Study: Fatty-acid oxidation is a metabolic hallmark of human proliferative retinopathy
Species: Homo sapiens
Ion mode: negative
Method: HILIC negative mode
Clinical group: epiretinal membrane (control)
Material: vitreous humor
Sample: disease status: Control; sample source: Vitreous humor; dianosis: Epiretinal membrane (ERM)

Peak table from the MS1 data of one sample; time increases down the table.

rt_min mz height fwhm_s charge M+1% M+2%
14.67 227.202 9.4e5 6 1 15 -
14.67 307.195 2.9e5 5 - - -
14.67 319.232 2.8e5 18 - - -
14.68 172.950 3.2e5 11 - - -
14.68 212.065 2.0e5 17 - - -
14.69 172.952 3.1e5 6 - - -
14.69 175.037 2.3e5 3 - - -
14.72 156.013 1.1e6 86 - - -
14.72 175.036 2.2e5 9 - - -
14.73 108.996 7.0e5 4 - - -
14.73 250.145 3.7e5 5 1 15 -
14.74 241.217 1.8e5 9 - - -
14.75 76.970 8.9e5 2 - - -
14.78 76.970 9.3e5 4 - - -
14.78 105.019 4.7e5 38 - - -
14.78 119.017 4.7e5 6 - - -
14.78 212.086 1.8e5 8 - - -
14.79 281.249 3.6e5 6 - - -
14.79 172.950 2.8e5 9 - - -
14.80 211.065 6.1e5 91 - - -
14.80 175.036 2.3e5 7 - - -
14.81 138.020 2.0e5 26 - - -
14.82 256.236 8.6e5 8 1 10 -
14.82 115.040 2.3e5 14 - - -
14.82 172.952 2.1e5 3 - - -
14.83 103.040 2.0e5 25 - - -
14.87 108.996 7.7e5 3 - - -
14.87 271.085 1.6e6 95 - - -
14.87 352.038 5.1e5 73 - - -
14.87 366.054 2.9e5 64 1 8 -
14.88 76.970 1.1e6 4 - - -
14.88 105.989 3.0e5 49 - - -
14.91 76.970 1.2e6 1 - - -
14.91 283.264 1.8e6 8 1 22 -
14.92 172.951 3.0e5 7 - - -
14.92 175.035 2.4e5 7 - - -
14.93 213.074 2.2e5 6 - - -
14.94 212.064 3.4e5 7 - - -
14.99 172.951 3.0e5 8 - - -
14.99 249.977 2.8e5 10 - - -
15.02 89.024 1.8e6 8 - - -
15.04 175.036 2.7e5 8 - - -
15.06 175.036 2.2e5 8 - - -
15.09 155.947 7.5e5 31 - - -
15.09 213.075 3.4e5 2 - - -
15.10 95.980 4.6e5 13 - - -
15.10 172.951 2.9e5 11 - - -
15.14 123.012 6.1e5 6 - - -
15.16 89.024 1.6e6 2 - - -
15.17 95.980 5.8e5 3 - - -
15.18 172.951 2.8e5 6 - - -
15.18 89.024 1.6e6 4 - - -
15.18 119.017 9.4e5 17 - - -
15.19 78.967 1.9e5 7 - - -
15.19 123.012 8.3e5 3 - - -
15.20 212.061 2.6e5 6 - - -
15.21 172.950 2.4e5 8 - - -
15.21 121.030 2.0e5 5 - - -
15.21 123.012 8.7e5 1 - - -
15.23 119.017 9.4e5 5 - - -
15.24 109.996 4.3e5 11 - - -
15.25 110.993 2.7e5 11 - - -
15.25 286.105 2.2e5 82 - - -
15.26 78.967 1.7e5 1 - - -
15.27 78.967 1.7e5 2 - - -
15.28 212.058 1.6e5 7 - - -
15.28 95.980 5.7e5 2 - - -
15.29 123.012 1.3e6 5 - - -
15.30 175.037 2.6e5 7 - - -
15.30 121.030 1.9e5 37 - - -
15.32 89.024 1.5e6 3 - - -
15.33 141.017 1.8e6 3 - - -
15.34 123.012 1.6e6 3 - - -
15.34 119.017 9.9e5 4 - - -
15.34 78.967 1.8e5 3 - - -
15.34 89.024 1.5e6 2 - - -
15.34 172.951 2.1e5 12 - - -
15.35 95.980 6.2e5 4 - - -
15.36 95.980 5.9e5 3 - - -
15.39 78.967 2.1e5 5 - - -
15.39 212.092 2.1e5 21 - - -
15.39 141.017 1.8e6 3 - - -
15.39 89.024 1.5e6 3 - - -
15.39 119.017 1.0e6 5 - - -
15.39 175.035 2.9e5 23 - - -
15.41 172.966 1.9e5 5 - - -
15.42 109.996 6.8e5 11 - - -
15.42 172.950 1.9e5 6 - - -
15.43 95.980 5.5e5 1 - - -
15.43 108.998 2.3e5 3 - - -
15.44 175.036 3.0e5 4 - - -
15.44 141.001 1.7e5 19 - - -
15.44 119.017 1.0e6 2 - - -
15.45 89.024 1.5e6 3 - - -
15.46 77.970 3.3e5 21 - - -
15.46 175.037 2.6e5 2 - - -
15.47 141.017 1.7e6 2 - - -
15.47 110.993 4.9e5 14 - - -
15.48 78.967 2.4e5 3 - - -
15.48 212.058 1.7e5 22 - - -
15.48 89.024 1.6e6 3 - - -
15.48 119.017 1.1e6 3 - - -
15.48 109.996 7.5e5 4 - - -
15.48 175.035 3.1e5 12 - - -
15.49 95.980 5.8e5 11 - - -
15.49 212.095 1.7e5 3 - - -
15.51 141.017 1.7e6 5 - - -
15.51 110.993 5.2e5 1 - - -
15.51 78.967 2.2e5 2 - - -
15.54 109.996 8.8e5 2 - - -
15.54 110.993 6.6e5 5 - - -
15.55 119.017 1.2e6 6 - - -
15.56 141.017 1.5e6 2 - - -
15.56 141.001 2.0e5 7 - - -
15.57 109.996 9.0e5 2 - - -
15.57 172.950 1.7e5 4 - - -
15.58 141.001 2.3e5 3 - - -
15.59 109.996 9.6e5 1 - - -
15.59 78.967 2.3e5 5 - - -
15.60 141.017 1.6e6 1 - - -
15.61 78.967 2.7e5 1 - - -
15.61 89.024 1.7e6 7 - - -
15.62 148.989 1.6e5 9 - - -
15.62 110.000 2.1e5 17 - - -
15.63 110.993 5.7e5 2 - - -
15.64 175.036 2.9e5 11 - - -
15.65 214.079 4.0e5 34 - - -
15.65 109.996 1.0e6 6 - - -
15.65 119.017 1.2e6 6 - - -
15.65 78.967 2.5e5 2 - - -
15.68 212.062 4.1e5 27 - - -
15.68 78.967 2.6e5 3 - - -
15.68 212.092 1.8e5 3 - - -
15.69 286.050 1.7e5 2 - - -
15.69 89.024 1.6e6 6 - - -
15.70 141.017 1.8e6 4 - - -
15.71 212.058 2.3e5 10 - - -
15.72 175.036 3.1e5 5 - - -
15.72 78.967 2.3e5 1 - - -
15.72 109.996 9.7e5 2 - - -
15.73 108.999 2.3e5 6 - - -
15.76 89.024 1.8e6 6 - - -
15.76 141.017 1.8e6 4 - - -
15.76 108.998 3.8e5 1 - - -
15.77 119.017 1.2e6 8 - - -
15.77 369.105 1.7e5 3 - - -
15.78 212.084 9.3e5 8 - - -
15.79 172.966 1.6e5 6 - - -
15.79 109.996 1.1e6 6 - - -
15.79 110.993 6.8e5 2 - - -
15.79 212.092 2.5e5 5 - - -
15.80 105.019 3.0e5 11 - - -
15.80 91.985 2.6e5 17 - - -
15.80 141.001 2.2e5 5 - - -
15.81 207.059 1.6e5 8 - - -
15.82 108.998 3.0e5 2 - - -
15.83 141.017 1.7e6 3 - - -
15.83 89.024 1.6e6 2 - - -
15.83 78.967 2.4e5 5 - - -
15.85 212.092 2.1e5 5 - - -
15.86 89.024 1.7e6 4 - - -
15.87 141.001 1.8e5 2 - - -
15.87 109.996 1.1e6 6 - - -
15.88 78.967 2.3e5 2 - - -
15.89 212.058 2.1e5 3 - - -
15.90 175.037 3.1e5 3 - - -
15.91 89.024 1.6e6 2 - - -
15.93 78.967 2.7e5 4 - - -
15.94 108.999 2.6e5 2 - - -
15.95 110.993 7.2e5 5 - - -
